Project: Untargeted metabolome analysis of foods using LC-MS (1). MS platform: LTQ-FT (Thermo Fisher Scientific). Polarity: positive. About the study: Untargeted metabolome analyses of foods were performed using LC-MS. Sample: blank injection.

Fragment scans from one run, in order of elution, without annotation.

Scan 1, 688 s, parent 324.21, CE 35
308.48|4 269.25|100 268.39|38

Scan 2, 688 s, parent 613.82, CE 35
613.57|53 578.54|71 536.50|100

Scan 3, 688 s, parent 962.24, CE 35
943.03|18 558.92|100

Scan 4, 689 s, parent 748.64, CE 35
731.17|100 700.32|55 502.36|23

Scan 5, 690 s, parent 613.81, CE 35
594.99|100 569.54|64 395.16|56

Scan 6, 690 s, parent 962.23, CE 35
950.97|100

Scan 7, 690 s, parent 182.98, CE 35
141.83|100

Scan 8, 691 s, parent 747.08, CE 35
544.48|100 541.34|56

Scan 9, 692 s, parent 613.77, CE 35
580.06|83 455.10|26 433.32|100 376.11|76

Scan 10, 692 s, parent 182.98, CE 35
159.82|4 141.81|100

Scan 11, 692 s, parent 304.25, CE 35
286.91|54 285.57|9 263.90|24 262.88|100 228.16|12 198.99|8

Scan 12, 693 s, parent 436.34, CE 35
417.73|9 391.07|100 285.22|26 279.10|7 139.74|3

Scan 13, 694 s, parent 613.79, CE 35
578.31|100

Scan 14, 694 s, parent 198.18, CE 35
198.02|12 181.13|13 180.12|42 162.10|8 156.97|100 156.13|11 142.04|14 139.32|10 138.17|9 135.05|12 128.18|41 124.92|5 121.04|44 114.06|26 111.49|10 110.30|35 107.01|56 100.00|17 99.16|32 96.93|65 95.02|49 92.90|18 90.80|10 84.80|12 82.82|87 80.96|20 78.77|24 74.13|4 71.53|30 69.79|3 68.90|14

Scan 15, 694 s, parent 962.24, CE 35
947.06|100 921.50|42 873.39|24 666.93|37

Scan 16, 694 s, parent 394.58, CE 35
377.32|100 376.45|15 351.05|41 337.36|68 280.25|21 262.16|85 254.19|41

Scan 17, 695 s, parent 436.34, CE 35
415.85|18 394.57|12 391.00|100 367.10|3

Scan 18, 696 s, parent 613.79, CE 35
384.21|100

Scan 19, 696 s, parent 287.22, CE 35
268.87|34 229.44|100 225.02|84 187.22|43 182.82|44 124.80|48

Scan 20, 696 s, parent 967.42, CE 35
763.85|100

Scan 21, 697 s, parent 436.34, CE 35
393.09|10 391.18|100

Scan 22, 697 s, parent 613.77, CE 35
556.19|23 522.26|31 335.82|100

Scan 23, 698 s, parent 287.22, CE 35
268.83|79 266.26|89 228.92|69 227.12|100 225.90|51 217.05|37 193.13|29 191.18|55 174.74|84 173.07|51

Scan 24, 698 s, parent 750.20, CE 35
589.58|100 428.22|59 231.42|60

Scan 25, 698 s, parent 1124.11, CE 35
1077.16|100 766.22|92

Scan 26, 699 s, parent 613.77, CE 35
451.38|100

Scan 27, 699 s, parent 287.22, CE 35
269.00|38 240.46|18 231.05|68 227.24|100 222.99|62 125.03|43

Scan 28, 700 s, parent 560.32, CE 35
556.75|100

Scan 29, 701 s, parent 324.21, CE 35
268.24|100

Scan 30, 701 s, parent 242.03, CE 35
223.08|6 220.96|22 200.91|100

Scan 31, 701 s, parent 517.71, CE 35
490.26|20 488.44|26 474.18|59 256.73|22 168.06|100

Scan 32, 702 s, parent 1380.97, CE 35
1108.66|100 658.11|74

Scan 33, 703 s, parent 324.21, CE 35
268.21|100 212.06|3

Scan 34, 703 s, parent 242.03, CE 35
232.53|4 224.28|3 200.94|100 180.20|5 145.78|7

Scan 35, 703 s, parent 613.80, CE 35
578.16|100 349.95|27 305.74|24

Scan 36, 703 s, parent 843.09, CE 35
610.94|100

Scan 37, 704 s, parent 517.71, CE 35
458.85|83 246.88|100

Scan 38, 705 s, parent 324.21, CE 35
268.17|100

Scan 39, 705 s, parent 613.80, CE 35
596.65|43 595.78|100 577.97|57 517.83|51 499.19|39 441.20|57

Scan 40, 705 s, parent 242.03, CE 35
223.16|15 200.83|100
